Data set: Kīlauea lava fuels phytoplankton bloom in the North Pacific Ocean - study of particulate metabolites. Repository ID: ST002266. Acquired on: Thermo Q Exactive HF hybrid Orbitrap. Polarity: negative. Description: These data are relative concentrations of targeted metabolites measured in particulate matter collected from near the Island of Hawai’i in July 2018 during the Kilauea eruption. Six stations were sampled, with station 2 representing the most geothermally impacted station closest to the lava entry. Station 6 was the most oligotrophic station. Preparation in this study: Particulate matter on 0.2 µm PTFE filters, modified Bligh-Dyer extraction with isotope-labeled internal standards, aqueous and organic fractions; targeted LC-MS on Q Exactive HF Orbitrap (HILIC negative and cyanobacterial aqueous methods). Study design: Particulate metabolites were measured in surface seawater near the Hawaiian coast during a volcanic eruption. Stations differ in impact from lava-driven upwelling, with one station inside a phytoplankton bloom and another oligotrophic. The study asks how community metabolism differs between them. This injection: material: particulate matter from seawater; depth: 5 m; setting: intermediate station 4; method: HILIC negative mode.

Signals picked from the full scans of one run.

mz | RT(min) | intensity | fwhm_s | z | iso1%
83.024 | 11.79 | 3.3e5 | 4 | - | -
109.040 | 11.79 | 2.9e5 | 4 | - | -
132.056 | 11.79 | 2.7e5 | 6 | - | -
118.040 | 11.79 | 1.0e5 | 8 | - | -
256.236 | 11.79 | 9.3e4 | 59 | - | -
152.035 | 11.79 | 4.6e4 | 11 | - | -
61.115 | 11.80 | 3.3e5 | 10 | - | -
61.009 | 11.80 | 9.4e4 | 32 | - | -
64.000 | 11.80 | 5.7e4 | 8 | - | -
60.869 | 11.82 | 3.2e5 | 6 | - | -
72.992 | 11.82 | 5.9e4 | 9 | - | -
150.937 | 11.82 | 5.5e4 | 12 | - | -
114.935 | 11.84 | 2.5e5 | 9 | - | -
264.943 | 11.84 | 5.9e4 | 16 | - | -
136.957 | 11.84 | 5.7e4 | 18 | - | -
104.034 | 11.87 | 7.0e4 | 9 | - | -
130.983 | 11.88 | 5.5e4 | 13 | - | -
61.998 | 11.90 | 8.7e4 | 7 | - | -
60.974 | 11.90 | 7.2e4 | 11 | - | -
259.013 | 11.90 | 5.1e4 | 7 | - | -
82.953 | 11.91 | 6.8e4 | 10 | - | -
60.967 | 11.93 | 1.5e5 | 9 | - | -
103.988 | 11.93 | 7.8e4 | 31 | - | -
114.935 | 11.94 | 3.1e5 | 8 | - | -
61.017 | 11.94 | 1.9e5 | 20 | - | -
228.070 | 11.94 | 7.3e4 | 75 | - | -
117.018 | 11.94 | 5.8e4 | 11 | - | -
61.002 | 11.96 | 3.3e5 | 9 | - | -
74.024 | 11.97 | 2.7e5 | 10 | - | -
199.170 | 11.97 | 5.2e4 | 9 | - | -
161.045 | 11.97 | 4.9e4 | 13 | - | -
250.963 | 11.97 | 4.1e4 | 8 | - | -
174.889 | 11.99 | 3.6e5 | 7 | - | -
61.115 | 12.02 | 1.7e5 | 7 | - | -
174.940 | 12.02 | 9.8e4 | 19 | - | -
169.833 | 12.02 | 7.8e4 | 17 | - | -
270.066 | 12.02 | 6.3e4 | 15 | - | -
135.982 | 12.04 | 6.3e4 | 24 | - | -
96.953 | 12.04 | 5.6e4 | 15 | - | -
214.048 | 12.05 | 1.6e5 | 6 | - | -
